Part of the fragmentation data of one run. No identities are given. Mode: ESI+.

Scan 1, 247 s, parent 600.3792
<pre>
600.378,100
161.090,28
267.168,20
142.939,19
475.438,19
460.521,18
256.121,18
212.156,17
173.009,16
269.938,16
205.145,15
237.150,15
436.807,15
252.118,14
267.064,14
467.368,13
598.036,13
370.830,13
</pre>

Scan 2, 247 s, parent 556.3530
<pre>
556.351,100
178.128,9
205.138,8
147.107,7
151.855,7
506.832,6
285.876,6
554.220,6
177.115,5
338.221,5
376.773,5
384.009,5
428.776,5
429.249,5
263.186,4
553.875,4
117.055,4
361.238,4
</pre>

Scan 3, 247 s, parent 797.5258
<pre>
797.523,100
184.081,17
699.543,15
711.107,15
597.306,14
312.165,14
242.891,14
512.250,13
658.391,13
136.075,12
639.008,12
772.649,12
252.135,12
667.346,11
783.472,11
158.967,11
245.075,11
461.228,11
</pre>

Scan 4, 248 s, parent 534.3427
<pre>
534.341,100
129.094,14
362.783,13
344.760,11
195.110,9
389.313,9
114.956,9
203.033,9
468.225,8
173.095,8
239.944,8
397.812,7
426.768,7
427.818,7
470.222,7
147.103,7
103.073,6
203.130,6
</pre>

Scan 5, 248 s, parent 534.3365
<pre>
534.338,100
165.101,11
494.253,11
228.102,10
207.017,9
205.126,9
117.089,8
366.766,7
532.136,7
133.089,7
243.875,7
364.145,6
484.742,6
511.658,6
429.197,6
169.134,5
432.210,5
451.191,5
</pre>

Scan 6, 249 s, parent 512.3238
<pre>
512.328,100
89.059,16
237.170,16
431.822,15
282.342,13
359.761,12
304.914,11
148.002,11
458.880,11
505.674,11
81.069,10
304.964,10
510.656,10
283.271,9
450.754,9
333.281,8
459.382,8
475.230,8
</pre>

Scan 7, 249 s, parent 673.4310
<pre>
673.423,100
513.539,17
147.098,14
555.706,14
258.165,14
533.328,12
587.602,12
210.132,11
267.174,11
465.362,10
432.698,10
172.106,10
614.149,9
223.157,9
616.161,9
439.763,9
495.785,9
630.146,8
</pre>

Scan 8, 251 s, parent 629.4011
<pre>
629.399,100
249.179,11
103.073,7
183.128,7
90.063,6
627.412,6
148.121,6
213.105,6
318.165,6
212.043,6
223.149,6
418.800,6
133.082,5
621.705,5
147.099,5
335.204,5
432.784,5
626.899,5
</pre>

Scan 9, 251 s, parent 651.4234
<pre>
455.349,100
437.350,90
152.057,62
147.112,53
89.059,52
410.290,52
648.407,52
282.172,49
219.143,48
421.658,48
453.158,45
632.534,44
177.111,43
191.125,43
267.172,43
559.619,43
636.266,43
641.356,43
</pre>

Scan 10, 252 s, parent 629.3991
<pre>
629.397,100
133.090,11
370.990,10
150.938,10
103.074,9
136.076,9
158.969,9
83.084,8
626.896,8
437.326,8
215.181,8
328.071,8
428.682,8
298.224,8
345.986,8
395.266,8
609.350,7
89.062,7
</pre>

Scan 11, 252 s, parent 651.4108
<pre>
651.412,100
313.197,16
591.168,15
459.343,15
337.109,14
89.064,14
584.634,13
203.179,13
205.087,12
391.747,12
562.681,12
604.998,12
597.191,12
450.807,11
133.087,11
531.961,11
303.199,11
569.216,11
</pre>

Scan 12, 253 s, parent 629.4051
<pre>
629.398,100
89.059,19
626.926,12
382.736,11
235.180,11
247.206,10
191.128,10
157.126,9
512.704,9
547.959,9
518.326,9
271.146,9
80.947,8
606.261,8
627.134,8
418.141,7
436.238,7
103.076,7
</pre>

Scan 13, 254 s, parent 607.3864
<pre>
607.389,100
446.204,16
206.983,15
524.876,15
513.744,14
605.458,14
441.658,13
501.365,12
427.082,12
382.963,11
101.059,11
205.141,11
461.286,11
293.195,11
89.059,10
487.167,10
183.026,9
348.708,9
</pre>

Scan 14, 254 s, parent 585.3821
<pre>
583.247,100
147.110,74
468.718,69
325.216,63
430.954,59
443.287,59
257.883,57
298.137,57
385.365,57
205.147,56
272.076,54
297.125,54
478.179,54
528.816,53
479.193,50
521.139,50
187.082,49
375.831,47
</pre>

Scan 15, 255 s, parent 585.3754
<pre>
585.371,100
583.254,25
472.852,12
205.149,11
392.244,9
524.156,9
250.178,9
283.248,8
103.074,8
177.115,8
541.850,8
583.358,8
87.045,8
133.084,7
236.156,7
293.250,7
299.176,6
117.092,6
</pre>

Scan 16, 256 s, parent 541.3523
<pre>
541.348,100
184.072,33
125.001,15
205.147,15
103.076,13
239.187,12
123.090,12
178.114,12
487.131,12
145.860,12
310.873,11
520.638,11
529.128,11
104.103,9
156.116,9
416.001,9
483.263,9
357.126,9
</pre>

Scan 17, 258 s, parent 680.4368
<pre>
680.431,100
133.084,17
524.701,12
89.060,10
282.173,10
82.946,10
588.965,9
172.072,7
267.172,7
613.225,7
644.922,7
191.125,6
316.167,6
384.232,6
638.999,6
544.351,6
651.428,6
671.862,6
</pre>

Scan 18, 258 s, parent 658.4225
<pre>
616.177,100
545.711,71
648.889,67
567.874,57
555.247,54
235.115,49
307.160,49
406.787,49
502.735,49
505.284,49
103.075,47
312.187,47
345.990,47
578.353,47
142.943,46
191.128,46
618.187,46
626.271,44
</pre>

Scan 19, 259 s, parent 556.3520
<pre>
556.353,100
145.122,14
421.779,14
553.366,13
415.268,11
537.233,11
87.042,11
101.058,10
450.681,10
474.819,10
522.723,10
215.011,9
540.718,9
344.779,9
275.201,8
390.842,8
422.440,8
248.955,8
</pre>

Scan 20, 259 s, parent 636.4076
<pre>
636.408,100
477.924,12
511.854,12
263.195,9
315.778,9
242.162,9
179.119,8
277.033,8
634.164,8
103.075,8
429.235,8
585.719,8
591.368,8
460.462,8
515.803,8
525.254,8
145.938,7
269.192,7
</pre>

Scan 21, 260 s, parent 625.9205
<pre>
623.033,100
622.028,57
624.032,23
89.056,17
541.019,16
296.182,15
576.879,14
311.197,13
350.735,13
445.279,12
558.009,12
523.718,12
230.153,11
394.953,11
321.875,11
559.796,11
622.895,11
623.894,11
</pre>

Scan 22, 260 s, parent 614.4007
<pre>
614.406,100
251.177,20
147.106,19
611.370,19
480.211,19
216.139,18
181.136,17
557.161,16
205.153,16
481.228,16
593.510,15
355.190,15
582.096,15
101.096,14
416.877,14
600.004,13
527.163,13
152.066,13
</pre>

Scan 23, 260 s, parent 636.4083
<pre>
636.402,100
616.326,16
310.230,14
287.101,13
370.096,13
445.271,12
558.602,12
277.074,12
306.157,12
316.857,12
520.306,11
474.728,11
306.935,10
456.948,10
273.124,10
285.008,9
300.857,9
460.665,9
</pre>

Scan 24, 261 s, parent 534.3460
<pre>
534.340,100
425.843,15
301.154,14
209.130,13
223.883,13
478.230,13
124.088,12
424.822,10
147.099,10
293.090,9
476.688,9
532.345,9
433.736,9
375.247,8
511.190,8
426.920,8
455.807,8
133.084,8
</pre>

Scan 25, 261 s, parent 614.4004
<pre>
614.398,100
480.225,18
581.236,17
463.103,15
222.153,14
113.105,12
455.303,11
579.339,11
489.380,11
289.068,10
569.551,9
81.031,9
294.937,9
311.208,9
478.178,9
315.177,9
577.359,8
584.268,8
</pre>

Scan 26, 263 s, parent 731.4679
<pre>
731.470,100
230.141,16
357.189,12
385.212,12
537.339,11
250.971,11
665.007,11
287.131,10
362.958,10
298.870,10
629.041,10
646.868,10
658.998,10
627.328,9
651.406,9
547.701,9
612.268,9
229.116,9
</pre>

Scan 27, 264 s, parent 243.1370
<pre>
243.136,100
233.903,19
226.220,11
174.040,11
217.993,11
230.867,10
220.865,9
215.896,7
218.868,7
126.972,7
177.163,7
202.015,6
</pre>

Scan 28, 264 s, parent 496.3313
<pre>
184.073,100
104.106,65
442.503,39
378.248,35
295.213,33
204.081,32
393.368,31
218.020,30
125.001,29
206.932,29
413.738,27
326.128,26
229.207,25
441.260,25
218.100,24
348.117,24
246.978,24
455.785,24
</pre>

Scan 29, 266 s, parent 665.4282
<pre>
665.427,100
663.413,11
622.040,10
237.128,9
89.059,8
628.384,8
234.166,7
441.963,6
583.079,6
159.098,6
191.132,6
229.086,6
159.136,5
494.297,5
610.138,5
663.755,5
103.059,5
473.229,5
</pre>

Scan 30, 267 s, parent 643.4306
<pre>
528.671,100
263.188,76
494.660,71
603.896,68
133.093,63
103.075,62
212.063,62
521.195,60
167.113,57
574.757,54
205.144,51
570.322,51
639.892,50
233.137,49
198.161,47
412.848,47
570.209,47
593.849,47
</pre>

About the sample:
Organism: Homo sapiens
Acquired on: maXis
Study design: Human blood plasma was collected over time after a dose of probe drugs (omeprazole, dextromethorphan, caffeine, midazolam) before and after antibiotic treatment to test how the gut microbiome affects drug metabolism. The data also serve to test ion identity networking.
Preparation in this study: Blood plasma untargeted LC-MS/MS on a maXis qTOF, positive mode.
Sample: clinical group: before antibiotics; method: LC-MS/MS positive mode maXis; material: blood plasma; treatment: probe drugs (omeprazole, dextromethorphan, caffeine, midazolam); time: 000 min after dosing
Title: INN - Drug Metabolism Blood
